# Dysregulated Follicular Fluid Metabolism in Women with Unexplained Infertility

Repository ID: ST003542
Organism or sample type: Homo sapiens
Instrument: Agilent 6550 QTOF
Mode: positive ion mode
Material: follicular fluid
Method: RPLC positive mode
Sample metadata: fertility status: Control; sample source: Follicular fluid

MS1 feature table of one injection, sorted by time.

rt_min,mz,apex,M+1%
0.44,207.137,3.1e2,-
0.46,221.023,5.0e2,-
0.46,170.993,4.9e2,-
0.46,129.068,4.8e2,-
0.46,192.015,4.1e2,-
0.46,284.264,3.8e2,-
0.46,232.074,3.4e2,-
0.46,245.893,3.0e2,-
0.47,187.002,9.9e2,-
0.47,240.083,4.2e2,-
0.52,135.043,1.7e3,-
0.52,186.992,8.1e2,-
0.52,174.056,4.7e2,-
0.54,147.053,9.2e2,-
0.54,153.062,6.4e2,-
0.54,316.938,4.1e2,-
0.54,300.913,4.0e2,-
0.54,235.130,3.6e2,-
0.54,184.064,3.3e2,-
0.54,305.947,3.3e2,-
0.54,202.179,2.4e2,-
0.56,158.020,6.7e2,-
0.56,267.969,4.8e2,-
0.56,198.004,4.4e2,-
0.56,201.148,4.3e2,-
0.56,305.155,3.5e2,-
0.56,143.084,3.5e2,-
0.56,145.101,3.4e2,-
0.56,308.087,2.8e2,-
0.56,362.974,2.5e2,-
0.56,478.614,2.5e2,-
0.60,146.091,5.4e2,-
0.60,225.109,4.7e2,-
0.60,140.034,3.8e2,-
0.60,116.970,3.5e2,-
0.60,132.931,3.3e2,-
0.61,162.062,8.2e2,-
0.61,150.913,7.0e2,-
0.61,195.063,5.5e2,-
0.61,311.047,4.3e2,-
0.61,225.147,4.2e2,-
0.61,129.957,4.1e2,-
0.63,108.067,1.3e3,-
0.63,120.088,8.6e2,-
0.63,134.060,5.6e2,-
0.63,265.060,4.4e2,-
0.63,353.684,4.0e2,-
0.63,206.960,3.7e2,-
0.63,331.224,3.2e2,-
0.65,112.969,2.2e3,-
0.65,133.970,5.4e2,-
0.65,110.008,5.0e2,-
0.65,345.022,4.8e2,-
0.65,182.986,4.0e2,-
0.65,482.634,3.5e2,-
0.65,132.901,3.0e2,-
0.66,145.035,8.6e2,-
0.66,157.968,4.8e2,-
0.66,133.986,4.0e2,-
0.66,301.106,3.8e2,-
0.66,149.132,2.8e2,-
0.71,346.171,3.9e2,-
0.73,207.079,4.9e2,-
0.73,327.952,4.0e2,-
0.73,165.127,3.9e2,-
0.73,119.988,3.8e2,-
0.73,370.352,3.7e2,-
0.73,193.047,3.3e2,-
0.75,232.041,6.8e2,-
0.75,174.112,5.2e2,-
0.75,182.080,4.4e2,-
0.75,183.010,4.4e2,-
0.75,253.951,4.2e2,-
0.75,249.959,4.1e2,-
0.75,175.073,4.0e2,-
0.75,540.591,3.9e2,-
0.75,145.102,3.7e2,-
0.75,302.909,3.3e2,-
0.79,195.119,1.5e3,-
0.79,139.962,4.7e2,-
0.79,158.019,4.5e2,-
0.79,173.094,4.4e2,-
0.79,115.980,3.9e2,-
0.79,122.044,3.8e2,-
0.80,146.059,6.8e2,-
0.80,257.061,6.2e2,-
0.80,157.052,5.6e2,-
0.80,176.101,5.3e2,-
0.80,126.064,5.3e2,-
0.80,238.058,4.8e2,-
0.80,355.820,4.2e2,-
0.82,148.042,6.5e2,-
0.82,110.541,4.6e2,-
0.82,198.860,4.3e2,-
0.82,235.094,3.9e2,-
0.82,180.067,3.4e2,-
0.82,100.022,2.8e2,-
0.82,353.849,2.6e2,-
0.84,168.074,4.6e2,-
0.84,211.089,4.4e2,-
